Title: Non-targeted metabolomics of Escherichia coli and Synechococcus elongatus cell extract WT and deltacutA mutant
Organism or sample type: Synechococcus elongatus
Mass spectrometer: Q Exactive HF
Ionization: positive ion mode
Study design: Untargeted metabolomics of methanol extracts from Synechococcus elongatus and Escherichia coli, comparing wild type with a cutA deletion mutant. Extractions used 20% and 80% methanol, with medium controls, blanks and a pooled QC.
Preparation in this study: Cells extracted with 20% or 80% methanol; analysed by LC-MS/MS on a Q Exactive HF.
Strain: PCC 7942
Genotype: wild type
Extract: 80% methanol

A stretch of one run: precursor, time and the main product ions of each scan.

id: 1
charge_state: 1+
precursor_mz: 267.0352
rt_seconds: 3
msms:
  73.0473: 100
  91.0577: 85
  114.0734: 3
  211.0266: 6
  225.0422: 7
  227.0222: 11
  229.0013: 32
  240.9470: 3
  247.0127: 4
  248.9874: 5
  251.0043: 8
  252.9830: 25
  265.0193: 22
  267.0348: 20

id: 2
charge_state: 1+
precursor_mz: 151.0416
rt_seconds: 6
msms:
  93.0372: 40
  95.0860: 98
  100.9358: 94
  105.0705: 33
  109.0645: 55
  151.0422: 100

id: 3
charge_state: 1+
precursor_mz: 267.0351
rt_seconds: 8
msms:
  73.0473: 100
  91.0577: 83
  114.0734: 5
  211.0267: 6
  225.0422: 5
  227.0217: 11
  229.0013: 34
  240.9460: 3
  247.0123: 4
  248.9874: 4
  251.0046: 8
  252.9828: 24
  265.0196: 21
  267.0347: 17

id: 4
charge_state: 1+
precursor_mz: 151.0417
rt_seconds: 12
msms:
  73.0473: 44
  73.9711: 34
  77.0235: 37
  86.0181: 32
  91.0577: 50
  93.0547: 45
  95.0856: 55
  100.9354: 75
  109.0656: 39
  109.1009: 52
  123.0800: 41
  145.0990: 35
  151.0417: 100

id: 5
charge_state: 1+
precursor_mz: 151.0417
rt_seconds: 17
msms:
  51.9803: 33
  73.0472: 31
  75.0442: 32
  81.0702: 34
  95.0503: 28
  95.0855: 50
  100.9357: 100
  109.0647: 41
  109.1015: 43
  123.1171: 38
  151.0410: 93

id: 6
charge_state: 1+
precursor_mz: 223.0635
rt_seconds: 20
msms:
  56.9654: 19
  73.0472: 3
  91.0578: 5
  100.9912: 6
  112.9916: 6
  119.0018: 3
  131.0016: 45
  149.0121: 100
  166.9847: 8
  167.0225: 26
  172.0282: 6
  207.0330: 4
  209.0116: 5
  223.0667: 5

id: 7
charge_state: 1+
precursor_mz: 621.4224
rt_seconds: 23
msms:
  74.0970: 100
  147.1859: 11
  183.1622: 56
  185.1589: 15
  246.8890: 3
  351.6577: 3
  372.3768: 3

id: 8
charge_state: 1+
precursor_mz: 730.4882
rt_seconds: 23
msms:
  74.0970: 92
  147.1847: 13
  183.1622: 100
  185.1598: 17
  218.1515: 14
  292.2274: 5
  294.2208: 3
  303.3244: 4

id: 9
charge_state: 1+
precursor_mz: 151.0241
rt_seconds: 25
msms:
  57.0342: 36
  81.0703: 31
  95.0492: 32
  103.0243: 31
  107.0847: 36
  109.0654: 44
  109.1014: 45
  123.0803: 54
  133.0346: 93
  151.0241: 100

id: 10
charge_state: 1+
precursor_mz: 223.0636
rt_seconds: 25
msms:
  56.9654: 16
  73.0474: 16
  74.9759: 4
  91.0578: 19
  100.9912: 5
  112.9912: 4
  131.0016: 47
  149.0121: 100
  167.0226: 32
  172.0281: 7
  184.9689: 4
  207.0328: 14
  209.0116: 27
  223.0656: 37

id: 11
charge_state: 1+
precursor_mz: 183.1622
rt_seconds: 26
msms:
  57.0705: 7
  74.0970: 100
  90.9038: 10
  108.9141: 9
  116.9653: 5
  120.9140: 14
  126.9242: 7
  134.9293: 7
  138.9243: 10
  146.9735: 8
  152.9400: 17
  164.9404: 3
  164.9845: 34

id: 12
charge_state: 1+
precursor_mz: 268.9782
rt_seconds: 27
msms:
  81.9201: 2
  131.0012: 3
  149.0117: 8
  167.0231: 2
  177.0064: 8
  195.0168: 5
  224.2073: 4
  268.9774: 100
